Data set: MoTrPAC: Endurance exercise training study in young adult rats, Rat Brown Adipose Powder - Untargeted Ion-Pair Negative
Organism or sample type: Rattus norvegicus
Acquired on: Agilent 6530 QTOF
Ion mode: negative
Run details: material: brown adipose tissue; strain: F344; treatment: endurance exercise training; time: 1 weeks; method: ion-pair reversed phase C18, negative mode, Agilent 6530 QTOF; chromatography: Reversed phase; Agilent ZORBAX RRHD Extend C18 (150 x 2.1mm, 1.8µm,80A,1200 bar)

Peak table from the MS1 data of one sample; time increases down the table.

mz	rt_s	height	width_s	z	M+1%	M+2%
362.291	12	2.5e3	8	-	-	-
482.986	13	2.7e3	9	-	-	-
119.036	18	3.9e3	7	-	-	-
155.073	18	2.9e3	5	-	-	-
674.941	24	2.9e3	39	-	-	-
428.933	28	2.5e3	35	-	-	-
616.929	29	3.6e3	41	-	-	-
638.971	31	2.8e3	17	-	-	-
562.981	37	2.9e3	30	-	-	-
634.884	39	2.6e3	24	-	-	-
452.916	46	2.8e3	22	-	-	-
368.916	50	2.8e3	10	-	-	-
1037.931	52	7.2e3	7	1	41	-
982.991	52	7.0e3	5	-	-	-
528.903	53	2.4e3	8	-	-	-
600.953	54	2.6e3	12	-	-	-
116.928	58	1.2e4	26	-	-	-
980.994	60	1.2e4	4	-	-	-
650.042	60	9.8e3	8	-	-	-
564.988	60	9.6e3	3	-	-	-
383.021	62	9.7e3	5	-	-	-
1187.906	66	8.2e3	3	-	-	-
1105.946	66	5.4e3	6	-	-	-
1148.943	66	4.7e3	8	-	-	-
1146.979	66	4.6e3	7	-	-	-
1076.925	67	7.5e3	6	-	-	-
1189.950	67	4.5e3	9	-	-	-
1066.943	70	5.5e3	6	-	-	-
134.048	70	4.8e3	4	-	-	-
116.929	71	5.4e3	4	-	-	-
217.003	72	1.3e4	4	-	-	-
74.025	73	8.9e3	3	-	-	-
268.103	73	5.5e3	3	-	-	-
161.046	73	2.8e3	7	-	-	-
325.125	74	1.2e4	4	-	-	-
361.138	74	7.7e3	3	-	-	-
284.098	74	5.5e3	4	-	-	-
375.154	74	4.4e3	3	-	-	-
127.052	74	4.4e3	3	-	-	-
286.978	74	3.7e3	9	-	-	-
918.260	75	7.5e3	5	-	-	-
1000.226	75	5.7e3	4	-	-	-
339.064	75	5.4e3	7	-	-	-
875.210	75	5.1e3	3	-	-	-
1096.223	75	4.7e3	4	-	-	-
459.140	75	3.0e3	4	-	-	-
741.145	76	1.2e4	4	-	-	-
1187.632	76	8.9e3	3	-	-	-
714.107	76	8.6e3	4	-	-	-
1186.633	76	7.2e3	4	-	-	-
111.948	76	6.6e3	7	-	-	-
1124.632	76	6.5e3	4	-	-	-
1125.243	76	5.6e3	4	-	-	-
1091.149	76	5.4e3	4	-	-	-
304.071	76	4.8e3	8	-	-	-
971.209	76	4.6e3	4	-	-	-
503.047	76	3.7e3	4	-	-	-
841.120	76	3.7e3	4	-	-	-
521.033	76	3.2e3	5	-	-	-
716.102	76	2.6e3	4	-	-	-
616.130	77	1.2e4	4	-	-	-
299.104	77	6.4e3	5	-	-	-
1140.261	77	4.9e3	4	-	-	-
491.116	77	4.2e3	4	-	-	-
998.240	77	3.6e3	4	-	-	-
622.185	78	7.2e3	4	-	-	-
720.162	78	5.6e3	4	-	-	-
666.211	78	2.5e3	4	-	-	-
387.165	79	1.3e4	5	-	-	-
768.259	79	9.5e3	4	-	-	-
466.124	79	9.1e3	6	-	-	-
643.248	79	8.5e3	4	-	-	-
1030.392	79	4.0e3	6	-	-	-
81.955	79	3.4e3	7	-	-	-
286.061	79	3.3e3	14	-	-	-
298.115	79	3.2e3	9	-	-	-
310.126	80	1.1e4	6	-	-	-
255.078	80	1.1e4	4	-	-	-
642.231	80	9.8e3	4	-	-	-
174.090	80	8.8e3	6	-	-	-
714.277	80	6.7e3	3	1	45	-
291.045	80	4.8e3	4	-	-	-
131.083	80	4.0e3	5	-	-	-
970.362	80	3.3e3	3	-	-	-
370.149	80	3.1e3	5	-	-	-
385.147	80	2.9e3	5	-	-	-
261.133	81	1.2e4	4	1	19	-
333.179	81	1.1e4	4	-	-	-
327.125	81	1.1e4	4	-	-	-
118.052	81	9.7e3	7	-	-	-
334.083	81	6.8e3	5	-	-	-
396.121	81	6.3e3	4	-	-	-
426.131	81	5.6e3	4	-	-	-
277.060	81	5.5e3	4	-	-	-
166.030	81	5.3e3	4	-	-	-
189.089	81	5.0e3	5	-	-	-
472.179	81	4.6e3	4	-	-	-
355.137	81	3.7e3	3	-	-	-
157.038	81	3.2e3	5	-	-	-
209.067	81	3.1e3	7	-	-	-
89.026	81	2.9e3	12	-	-	-
345.100	81	2.6e3	4	-	-	-
119.036	81	2.4e3	12	-	-	-
556.212	82	9.7e3	3	-	-	-
283.115	82	6.8e3	5	-	-	-
114.057	82	5.2e3	5	-	-	-
355.094	82	4.5e3	4	-	-	-
441.106	82	3.1e3	4	-	-	-
582.184	83	1.3e4	4	-	-	-
98.008	83	1.3e4	5	-	-	-
59.015	83	1.1e4	12	-	-	-
542.217	83	9.0e3	4	1	19	-
1051.946	83	5.2e3	5	-	-	-
139.986	83	4.9e3	5	-	-	-
169.008	83	4.9e3	4	-	-	-
965.999	83	4.0e3	3	-	-	-
127.015	83	2.9e3	4	-	-	-
223.083	83	2.6e3	4	-	-	-
955.973	83	2.6e3	14	-	-	-
598.189	84	9.6e3	4	-	-	-
313.129	84	8.1e3	4	-	-	-
307.074	84	5.1e3	6	-	-	-
271.106	84	5.0e3	8	-	-	-
683.237	84	4.2e3	4	-	-	-
594.213	84	4.2e3	4	-	-	-
347.112	84	3.0e3	5	-	-	-
168.044	85	1.2e4	8	-	-	-
552.168	85	9.3e3	4	-	-	-
103.041	85	5.9e3	5	-	-	-
280.141	85	5.6e3	4	-	-	-
693.185	85	4.3e3	4	-	-	-
735.231	85	3.8e3	4	-	-	-
269.124	85	3.1e3	8	-	-	-
245.079	85	2.9e3	7	-	-	-
448.093	85	2.6e3	10	-	-	-
425.146	85	2.6e3	13	-	-	-
447.137	85	2.5e3	4	-	-	-
406.150	86	7.9e3	5	1	20	42
121.089	86	7.6e3	6	-	-	-
359.158	86	6.0e3	4	-	-	-
142.999	86	5.2e3	11	-	-	-
418.137	86	4.7e3	9	-	-	-
214.182	86	4.4e3	13	-	-	-
383.099	86	4.1e3	4	-	-	-
211.003	86	4.1e3	5	-	-	-
111.009	86	4.0e3	10	-	-	-
430.092	86	3.0e3	4	-	-	-
333.121	86	2.7e3	6	-	-	-
260.150	86	2.6e3	9	-	-	-
313.011	86	2.6e3	12	-	-	-
417.135	86	2.5e3	6	-	-	-
279.074	87	1.1e4	11	1	23	-
173.010	87	1.0e4	12	-	-	-
349.092	87	7.5e3	9	-	-	-
99.010	87	7.5e3	6	-	-	-
331.120	87	7.4e3	8	-	-	-
243.065	87	6.4e3	4	-	-	-
112.988	87	6.3e3	10	-	-	-
412.118	87	5.5e3	8	-	-	-
314.028	87	5.1e3	15	-	-	-
129.020	87	4.6e3	12	-	-	-
388.177	87	4.3e3	6	-	-	-
295.047	87	3.4e3	9	-	-	-
611.145	87	2.8e3	10	1	43	-
274.061	88	9.4e3	11	1	13	-
296.136	88	7.4e3	9	1	20	-
343.164	88	3.8e3	6	-	-	-
239.116	88	3.6e3	15	-	-	-
351.092	88	3.3e3	10	-	-	-
488.153	88	3.0e3	8	-	-	-
470.179	88	2.8e3	8	-	-	-
287.009	88	2.7e3	8	-	-	-
198.075	89	1.0e4	10	-	-	-
431.096	89	3.8e3	10	-	-	-
263.069	89	2.9e3	5	-	-	-
294.030	89	2.5e3	12	-	-	-
308.099	89	2.4e3	7	-	-	-
356.066	90	5.2e3	9	-	-	-
456.040	90	3.0e3	11	-	-	-
355.060	91	4.3e3	11	-	-	-
232.013	91	3.0e3	11	-	-	-
374.037	92	4.9e3	10	-	-	-
292.034	92	4.7e3	12	-	-	-
361.077	92	2.9e3	9	-	-	-
346.057	92	2.5e3	22	-	-	-
486.079	93	3.8e3	15	1	37	-
377.044	93	2.8e3	12	-	-	-
647.164	94	3.4e3	14	-	-	-
506.144	94	3.2e3	16	-	-	-
669.145	94	2.6e3	13	-	-	-
464.097	95	7.7e3	8	-	-	-
605.116	95	3.9e3	9	-	-	-
222.015	96	5.6e3	16	-	-	-
627.098	96	3.5e3	8	1	29	-
318.986	96	3.2e3	15	-	-	-
281.031	97	8.0e3	9	-	-	-
444.032	97	5.1e3	13	-	-	-
255.953	97	3.2e3	11	-	-	-
790.097	97	2.6e3	15	-	-	-
768.116	97	2.6e3	10	-	-	-
